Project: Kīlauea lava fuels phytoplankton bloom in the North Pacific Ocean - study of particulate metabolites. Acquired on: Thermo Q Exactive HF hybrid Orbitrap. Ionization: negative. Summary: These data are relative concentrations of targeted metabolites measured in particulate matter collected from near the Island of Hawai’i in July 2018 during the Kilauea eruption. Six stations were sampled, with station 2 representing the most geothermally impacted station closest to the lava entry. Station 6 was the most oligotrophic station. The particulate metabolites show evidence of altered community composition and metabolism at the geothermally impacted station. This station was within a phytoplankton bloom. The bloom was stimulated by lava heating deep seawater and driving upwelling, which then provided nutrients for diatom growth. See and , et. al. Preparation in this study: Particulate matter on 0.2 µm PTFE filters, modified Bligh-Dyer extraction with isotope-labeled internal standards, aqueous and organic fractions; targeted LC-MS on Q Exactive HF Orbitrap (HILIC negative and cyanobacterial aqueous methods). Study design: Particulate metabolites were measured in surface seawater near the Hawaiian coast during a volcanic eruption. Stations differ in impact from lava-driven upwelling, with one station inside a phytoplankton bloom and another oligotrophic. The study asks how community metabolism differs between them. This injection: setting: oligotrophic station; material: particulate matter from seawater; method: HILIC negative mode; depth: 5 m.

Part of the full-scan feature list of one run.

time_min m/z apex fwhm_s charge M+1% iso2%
10.91 91.9656 1.5e5 11 - - -
10.91 346.8792 8.9e4 12 - - -
10.93 164.8387 2.3e5 11 - - -
10.93 128.5154 2.3e5 8 - - -
10.93 409.9866 2.1e5 4 - - -
10.93 130.9160 2.1e5 11 - - -
10.93 695.3345 1.9e5 11 - - -
10.93 106.9216 1.7e5 11 - - -
10.93 355.9849 1.7e5 12 - - -
10.93 839.3386 1.7e5 8 - - -
10.93 658.6668 1.5e5 7 - - -
10.93 463.9881 1.4e5 8 - - -
10.93 659.3323 1.3e5 7 - - -
10.93 641.0003 1.3e5 7 - - -
10.93 551.9945 1.2e5 11 - - -
10.93 250.9765 1.2e5 14 - - -
10.93 127.9424 1.2e5 9 - - -
10.93 784.3373 1.2e5 13 - - -
10.93 661.3295 1.1e5 7 - - -
10.93 383.4848 1.0e5 8 - - -
10.93 132.4920 1.0e5 9 - - -
10.93 382.4865 9.2e4 11 - - -
10.93 146.9662 8.7e4 5 - - -
10.93 554.6573 8.5e4 7 - - -
10.93 227.7433 8.5e4 24 - - -
10.93 501.6538 8.3e4 7 - - -
10.93 358.9805 7.7e4 11 - - -
10.93 551.3298 7.4e4 7 - - -
10.93 586.6634 6.7e4 10 - - -
10.94 197.9727 3.6e5 16 - - -
10.94 838.0071 3.6e5 13 1 36 -
10.94 837.3410 3.0e5 7 - - -
10.94 150.8598 2.9e5 12 - - -
10.94 694.0022 2.9e5 7 - - -
10.94 301.9829 2.2e5 15 - - -
10.94 330.4817 2.2e5 12 - - -
10.94 462.9897 2.2e5 7 - - -
10.94 696.6650 2.1e5 11 - - -
10.94 82.9530 2.1e5 7 - - -
10.94 696.0003 1.8e5 12 - - -
10.94 460.9928 1.5e5 11 - - -
10.94 331.4803 1.5e5 11 - - -
10.94 677.0011 1.4e5 10 - - -
10.94 407.9891 1.4e5 8 - - -
10.94 108.9187 1.4e5 12 - - -
10.94 697.3310 1.2e5 13 - - -
10.94 327.4862 1.1e5 15 - - -
10.94 435.4897 1.1e5 10 - - -
10.94 95.9191 1.1e5 9 - - -
10.94 411.9838 8.8e4 9 - - -
10.94 130.7777 8.1e4 12 - - -
10.94 697.9970 7.4e4 12 - - -
10.94 553.9906 7.2e4 11 - - -
10.94 488.4927 6.5e4 18 - - -
10.94 270.8990 6.5e4 9 - - -
10.94 570.9922 5.8e4 14 - - -
10.96 258.7642 2.8e5 8 - - -
10.96 499.6566 2.2e5 5 - - -
10.96 254.7702 2.2e5 8 - - -
10.96 203.0557 1.8e5 7 - - -
10.96 552.6597 1.8e5 5 - - -
10.96 93.9220 1.6e5 11 - - -
10.96 497.6596 1.5e5 8 - - -
10.96 692.6722 1.4e5 11 - - -
10.96 260.7612 1.2e5 7 - - -
10.96 641.6660 1.1e5 9 - - -
10.96 732.0017 1.0e5 8 - - -
10.96 786.3362 7.8e4 9 - - -
10.96 163.0428 7.5e4 11 - - -
10.96 821.0045 7.1e4 11 - - -
10.96 698.6624 7.0e4 11 - - -
10.98 125.9454 2.7e5 14 - - -
10.98 123.9483 2.7e5 15 - - -
10.98 836.0101 2.6e5 5 1 51 -
10.98 838.6733 2.5e5 5 - - -
10.98 131.2743 2.4e5 10 - - -
10.98 130.5038 2.4e5 11 - - -
10.98 135.0289 2.3e5 6 - - -
10.98 329.4832 2.3e5 13 - - -
10.98 129.2684 2.3e5 11 - - -
10.98 836.6760 2.2e5 7 - - -
10.98 498.9912 2.2e5 10 - - -
10.98 500.3227 1.3e5 9 - - -
10.98 357.9820 1.1e5 12 - - -
10.98 133.2805 1.1e5 14 - - -
10.98 642.3309 1.0e5 5 - - -
10.98 802.0063 1.0e5 16 - - -
10.98 130.9988 7.4e4 13 - - -
10.98 465.9858 6.7e4 5 - - -
10.99 243.0987 1.9e5 7 - - -
10.99 354.9864 1.7e5 15 - - -
10.99 640.3344 1.5e5 7 - - -
10.99 801.3401 1.3e5 12 - - -
10.99 515.9928 1.2e5 10 - - -
10.99 517.9902 1.1e5 16 - - -
11.01 99.9247 8.3e4 4 - - -
11.01 217.0296 6.2e4 6 - - -
11.02 174.0765 9.4e4 4 - - -
11.02 129.0184 4.6e4 7 - - -
11.04 232.8005 2.0e5 6 - - -
